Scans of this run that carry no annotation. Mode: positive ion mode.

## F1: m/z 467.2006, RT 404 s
strong (>30%): 467.201
medium (5-30%): 95.054 109.102 145.099 181.031 355.082 376.296 395.152 407.251 465.341

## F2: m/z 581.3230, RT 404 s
strong (>30%): 365.137 467.209 484.163 521.282 578.292 581.326
medium (5-30%): 301.160 325.059 335.243 441.012

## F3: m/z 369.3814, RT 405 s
strong (>30%): 369.382
medium (5-30%): 220.951 239.801 244.279 309.930 310.267 324.327
weak (<5%): 106.087 271.131 285.014

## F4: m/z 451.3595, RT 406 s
strong (>30%): 195.088 257.254 279.087 279.812 283.152 311.176 363.196 396.256 424.221 449.254

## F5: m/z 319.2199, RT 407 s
strong (>30%): 319.224
medium (5-30%): 151.096 203.211 240.138 249.046 273.220 292.267 295.943 301.219 317.208

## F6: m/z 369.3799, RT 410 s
strong (>30%): 369.382
medium (5-30%): 324.327
weak (<5%): 134.848 137.130 191.127 245.073 298.252 326.330 366.202 367.252

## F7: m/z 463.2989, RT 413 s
strong (>30%): 463.301
medium (5-30%): 254.158 457.316 461.289
weak (<5%): 175.119 188.108 239.170 351.193 373.715 460.301

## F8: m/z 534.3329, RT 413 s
strong (>30%): 531.862 534.338
medium (5-30%): 468.297 468.806 523.341 523.842 531.162 531.307 531.383 532.363

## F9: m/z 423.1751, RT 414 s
strong (>30%): 423.176
medium (5-30%): 119.037 133.084 175.971 177.113 188.105 217.196 221.142 385.178 421.255

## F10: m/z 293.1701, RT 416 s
strong (>30%): 293.168
medium (5-30%): 101.070 117.982 123.115 136.071 147.120 181.047 226.950 248.014 254.135

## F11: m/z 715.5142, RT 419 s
strong (>30%): 649.443 650.443
medium (5-30%): 302.282 495.372 537.357 649.231 651.457 678.434 711.928 715.521

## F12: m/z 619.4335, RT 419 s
strong (>30%): 619.435
medium (5-30%): 127.109 172.950 199.089 225.127 246.189 393.206 458.220 604.356 617.367

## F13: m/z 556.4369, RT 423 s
strong (>30%): 539.412 556.440
medium (5-30%): 149.104 287.199 371.228 372.210 410.431 436.027 540.412 553.320

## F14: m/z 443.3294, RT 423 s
strong (>30%): 443.335
medium (5-30%): 309.269 318.984 336.377
weak (<5%): 97.102 107.083 365.240 383.161 385.166 441.311

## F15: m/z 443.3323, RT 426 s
strong (>30%): 443.334
medium (5-30%): 206.198 383.179
weak (<5%): 123.122 225.125 351.204 365.141 369.191 370.102 423.328

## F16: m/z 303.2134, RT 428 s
strong (>30%): 89.023 145.085 146.087 173.081 201.145 245.133
medium (5-30%): 107.070 143.119 150.132 283.163

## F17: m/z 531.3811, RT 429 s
strong (>30%): 531.386
medium (5-30%): 153.085 191.136 444.099
weak (<5%): 111.080 192.794 293.170 318.206 416.400 480.981

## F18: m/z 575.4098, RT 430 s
strong (>30%): 575.413
medium (5-30%): 211.123 375.217 409.283 552.993 553.344 556.974 557.693 573.354
weak (<5%): 311.296

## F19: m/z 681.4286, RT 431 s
strong (>30%): 681.434
medium (5-30%): 109.102 221.121 307.159 385.169 413.220 478.300 517.196 678.400 679.420

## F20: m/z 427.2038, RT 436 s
strong (>30%): 425.220
medium (5-30%): 160.945 167.106 185.095 210.121 354.949 366.192 387.254 394.686 409.275

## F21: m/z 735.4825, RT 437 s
strong (>30%): 507.281 735.487
medium (5-30%): 125.055 193.051 313.248 332.948 606.701 721.454 732.250 733.461

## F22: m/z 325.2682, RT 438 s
strong (>30%): 120.983 124.011 257.070 267.279 277.074 285.278 288.692 307.265 313.132 325.267

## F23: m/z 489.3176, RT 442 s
strong (>30%): 487.361 489.318
medium (5-30%): 257.073 425.346 469.345 478.313 483.831 486.387 486.831 487.434

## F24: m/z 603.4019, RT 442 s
strong (>30%): 133.873 236.151 282.142 374.180 419.346 527.308 543.398 600.396 601.379 603.399

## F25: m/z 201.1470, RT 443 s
strong (>30%): 201.147
medium (5-30%): 106.143 109.102 127.104 128.111 131.906 134.078 145.126
weak (<5%): 176.963 199.059

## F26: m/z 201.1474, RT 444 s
strong (>30%): 201.149
medium (5-30%): 96.940 127.114 128.956 128.981 137.963 156.970 183.134

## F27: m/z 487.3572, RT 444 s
strong (>30%): 487.361
medium (5-30%): 201.108 233.115 260.152 269.310 328.088 329.250 420.043 429.169 444.094

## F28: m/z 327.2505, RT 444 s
strong (>30%): 127.111 285.277 325.194
medium (5-30%): 121.059 159.117 175.947 267.165 267.223 289.162 325.156

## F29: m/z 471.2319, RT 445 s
strong (>30%): 471.235
medium (5-30%): 142.935 392.344 469.317
weak (<5%): 240.172 347.251 391.186 392.287 453.332 453.381

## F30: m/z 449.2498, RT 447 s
strong (>30%): 369.297
medium (5-30%): 161.125 179.106 237.153 247.100 322.167 325.153 351.283 370.297 447.397

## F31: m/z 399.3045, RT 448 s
strong (>30%): 399.308
medium (5-30%): 149.031 288.064 289.163 359.149 362.022 367.667 381.351 397.181 397.422

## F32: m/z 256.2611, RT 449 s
strong (>30%): 117.085 256.261
medium (5-30%): 149.126 199.073 221.132 239.158 253.257

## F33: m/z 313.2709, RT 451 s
strong (>30%): 95.085 95.953 103.075 139.911 161.100 214.022 253.159 257.251 293.166 311.161

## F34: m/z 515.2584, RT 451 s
strong (>30%): 515.260
medium (5-30%): 142.938 176.206 285.714 343.659 435.364 482.309 512.314 512.828 513.357

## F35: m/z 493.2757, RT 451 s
strong (>30%): 413.324
medium (5-30%): 202.820 245.058 414.329 415.334 437.300 460.303 460.804 461.296 461.808

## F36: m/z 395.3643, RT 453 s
strong (>30%): 373.703 395.367
medium (5-30%): 133.084 145.123 209.115 237.226 354.161 374.188 383.212 393.224

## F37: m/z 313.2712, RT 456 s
strong (>30%): 311.164 313.271
medium (5-30%): 135.045 136.037 149.133 150.067 151.079 177.055 239.226 240.246

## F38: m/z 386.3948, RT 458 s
strong (>30%): 386.399
medium (5-30%): 144.922 191.177 229.148 264.950 271.788 279.194 364.270 368.060 368.391

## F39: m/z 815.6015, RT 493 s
strong (>30%): 749.535 750.541 815.605
medium (5-30%): 265.158 313.323 552.460 751.530 793.798 811.537 812.544

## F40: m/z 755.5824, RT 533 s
strong (>30%): 177.109 503.306 689.520 690.519 691.519 752.517
medium (5-30%): 158.966 689.601 721.483 751.508

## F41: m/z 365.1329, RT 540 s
strong (>30%): 365.136
medium (5-30%): 126.068 135.999 158.966 226.953 273.010 303.368 320.871 330.106 363.132

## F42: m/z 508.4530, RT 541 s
strong (>30%): 210.107 341.338 491.428 492.430
medium (5-30%): 133.089 229.090 303.039 306.898 371.060 506.389

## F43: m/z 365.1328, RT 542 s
strong (>30%): 365.136
medium (5-30%): 158.958 164.816 226.948 315.779
weak (<5%): 126.869 213.123 254.879 278.141 363.267

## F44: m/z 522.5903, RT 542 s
strong (>30%): 522.598
medium (5-30%): 203.129 271.319 286.714 298.346 504.877 513.361 519.360 519.391 519.866

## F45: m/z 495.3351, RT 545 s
strong (>30%): 495.338
medium (5-30%): 226.952 250.796 362.930 363.220 430.902 430.912 484.347 492.850 493.378

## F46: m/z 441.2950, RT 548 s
strong (>30%): 441.295
medium (5-30%): 111.121 160.942 197.042 301.702 348.802 376.408 405.978 435.532 439.336

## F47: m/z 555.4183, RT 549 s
strong (>30%): 555.421
medium (5-30%): 90.900 188.099 269.944 280.900 345.177 362.378 441.309 469.393 553.349

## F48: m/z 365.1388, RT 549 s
strong (>30%): 365.135
medium (5-30%): 150.049 158.963 184.889 226.949 267.126 294.924 319.254 323.998 337.656

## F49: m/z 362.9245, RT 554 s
strong (>30%): 158.965 226.952
medium (5-30%): 218.159 257.798 289.962 295.088 347.711 361.234 361.276 361.318

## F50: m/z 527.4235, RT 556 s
strong (>30%): 527.429
medium (5-30%): 226.955
weak (<5%): 363.887 381.791 516.948 524.017 524.359 524.604 525.352 525.425

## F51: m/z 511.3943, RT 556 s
strong (>30%): 226.951 300.888 311.155 362.943 447.422 508.349 508.580 508.856 509.580 511.399

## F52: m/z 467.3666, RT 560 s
strong (>30%): 467.373
medium (5-30%): 139.017 159.117 225.986 264.270 411.370 412.360 429.372 442.250 465.338

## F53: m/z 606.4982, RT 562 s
strong (>30%): 336.926 366.139 553.670 568.820 569.385 574.401 576.892 582.698 587.879 600.469

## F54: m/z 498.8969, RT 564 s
strong (>30%): 226.952 362.919 456.313
medium (5-30%): 170.922 208.088 227.970 330.257 350.774 495.568 496.321

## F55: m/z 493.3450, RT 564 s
strong (>30%): 493.349
medium (5-30%): 327.253 349.235 350.239 381.304 491.362
weak (<5%): 179.185 229.883 429.291 437.332

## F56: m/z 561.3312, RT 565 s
strong (>30%): 407.222 493.351 494.352 559.382
medium (5-30%): 282.288 287.958 403.316 442.300 491.358 542.353

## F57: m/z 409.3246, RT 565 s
strong (>30%): 409.326
medium (5-30%): 114.915 181.881 199.145 218.956 270.994 295.183 323.890 384.357 407.353

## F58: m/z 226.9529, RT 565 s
strong (>30%): 158.967 161.026
medium (5-30%): 99.967 101.006 225.152

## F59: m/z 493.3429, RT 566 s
strong (>30%): 218.935 270.309 296.319 425.209 453.358 453.800 454.381 458.322 490.308 491.376

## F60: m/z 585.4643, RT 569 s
strong (>30%): 585.471
medium (5-30%): 155.063 226.959 227.947 311.302 512.764 566.619 581.728 582.429 582.875

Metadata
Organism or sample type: Homo sapiens
Mass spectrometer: maXis
Study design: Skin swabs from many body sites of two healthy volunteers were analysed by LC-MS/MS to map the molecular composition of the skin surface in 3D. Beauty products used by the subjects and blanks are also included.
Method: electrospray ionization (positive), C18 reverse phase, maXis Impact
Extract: ethanol-water (1:1)
Material: skin swab
Clinical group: healthy
Data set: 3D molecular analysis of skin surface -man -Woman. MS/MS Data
